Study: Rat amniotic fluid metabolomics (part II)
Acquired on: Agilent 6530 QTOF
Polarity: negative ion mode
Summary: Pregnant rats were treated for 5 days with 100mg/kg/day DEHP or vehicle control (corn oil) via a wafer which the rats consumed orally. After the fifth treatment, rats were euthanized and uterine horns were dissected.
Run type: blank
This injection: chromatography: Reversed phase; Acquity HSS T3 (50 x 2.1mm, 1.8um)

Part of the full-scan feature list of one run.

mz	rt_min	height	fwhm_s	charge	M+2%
160.842	0.46	4.2e3	2	-	-
232.915	0.46	2.0e3	6	-	-
170.871	0.46	2.1e3	2	-	-
278.908	0.47	9.0e3	4	-	-
294.888	0.47	5.2e3	3	-	-
280.906	0.47	4.6e3	4	-	-
148.949	0.47	4.5e3	4	-	-
296.884	0.47	1.8e3	2	-	-
225.898	0.47	1.6e3	4	-	-
564.829	0.48	8.8e3	3	-	-
392.892	0.48	7.4e3	3	1	47
522.854	0.48	5.0e3	3	1	48
538.837	0.48	3.7e3	2	-	-
308.907	0.48	3.0e3	3	-	-
694.790	0.48	2.7e3	2	-	-
438.864	0.48	2.2e3	3	-	-
792.790	0.49	8.1e3	2	1	48
678.809	0.49	7.9e3	3	1	26
808.770	0.49	4.9e3	3	-	-
634.840	0.49	4.5e3	3	1	95
906.772	0.49	3.3e3	2	1	-
322.941	0.49	2.9e3	4	-	-
842.790	0.49	1.9e3	2	2	-
266.926	0.49	1.9e3	3	-	-
786.797	0.49	1.8e3	2	-	-
721.321	0.49	1.6e3	2	2	-
662.832	0.50	8.5e3	3	1	41
776.813	0.50	8.4e3	3	1	66
618.858	0.50	6.7e3	3	1	83
646.854	0.50	5.8e3	3	1	68
500.917	0.50	5.4e3	4	-	-
506.875	0.50	5.1e3	3	1	-
406.912	0.50	5.0e3	3	-	-
760.833	0.50	5.0e3	3	-	-
762.829	0.50	4.5e3	2	-	-
488.895	0.50	4.3e3	4	-	-
761.832	0.50	3.9e3	3	-	-
891.792	0.50	3.7e3	2	-	-
292.931	0.50	3.4e3	4	-	-
246.961	0.50	3.3e3	3	-	-
376.914	0.50	3.3e3	3	-	-
536.866	0.50	3.2e3	3	-	-
890.786	0.50	3.1e3	2	-	-
501.920	0.50	3.0e3	2	-	-
713.828	0.50	1.8e3	2	-	-
880.779	0.50	1.5e3	2	-	-
753.832	0.50	1.5e3	4	-	-
276.956	0.51	5.1e3	3	-	-
844.808	0.51	2.4e3	3	-	-
754.829	0.51	1.9e3	3	-	-
976.767	0.51	1.7e3	2	-	-
600.861	0.51	8.9e3	2	-	-
372.901	0.51	8.8e3	2	-	-
616.841	0.51	7.3e3	4	-	-
454.926	0.51	5.6e3	2	-	-
584.882	0.51	5.6e3	3	-	-
244.963	0.51	5.0e3	3	-	-
602.868	0.51	4.0e3	4	-	-
558.882	0.51	3.5e3	2	-	-
830.814	0.51	2.0e3	2	-	-
508.875	0.52	9.5e3	2	-	-
622.855	0.52	9.2e3	2	-	-
690.844	0.52	7.7e3	2	-	-
630.876	0.52	4.3e3	4	-	-
638.837	0.52	3.7e3	2	-	-
872.812	0.52	3.3e3	3	-	-
556.875	0.52	3.2e3	3	-	-
752.820	0.52	3.1e3	4	-	-
744.856	0.52	2.8e3	3	-	-
692.852	0.52	2.7e3	2	-	-
820.808	0.52	2.5e3	4	-	-
822.821	0.52	1.6e3	2	-	-
737.836	0.52	1.5e3	3	-	-
712.835	0.53	6.1e3	2	-	-
848.814	0.53	4.9e3	2	-	-
462.880	0.53	4.7e3	2	-	-
900.822	0.53	4.2e3	2	-	-
916.802	0.53	4.0e3	2	1	-
828.826	0.53	2.6e3	2	-	-
910.802	0.53	2.0e3	2	-	-
864.811	0.53	2.0e3	2	-	-
978.787	0.53	1.8e3	3	-	-
871.815	0.53	1.8e3	2	-	-
592.844	0.53	1.7e3	5	-	-
740.843	0.54	1.0e4	2	-	-
734.832	0.54	6.6e3	2	-	-
802.821	0.54	5.7e3	2	-	-
128.959	0.54	5.2e3	2	-	-
756.828	0.54	4.4e3	2	-	-
938.798	0.54	3.1e3	2	-	-
834.828	0.54	2.4e3	2	-	-
818.814	0.54	2.2e3	4	-	-
890.811	0.54	1.6e3	3	-	-
510.883	0.55	8.5e3	2	-	-
216.937	0.55	3.1e3	4	-	-
170.944	0.56	9.1e3	2	-	-
393.004	0.56	8.3e3	2	-	-
351.018	0.56	7.4e3	2	-	-
230.900	0.56	7.2e3	2	-	-
199.070	0.56	6.4e3	2	-	-
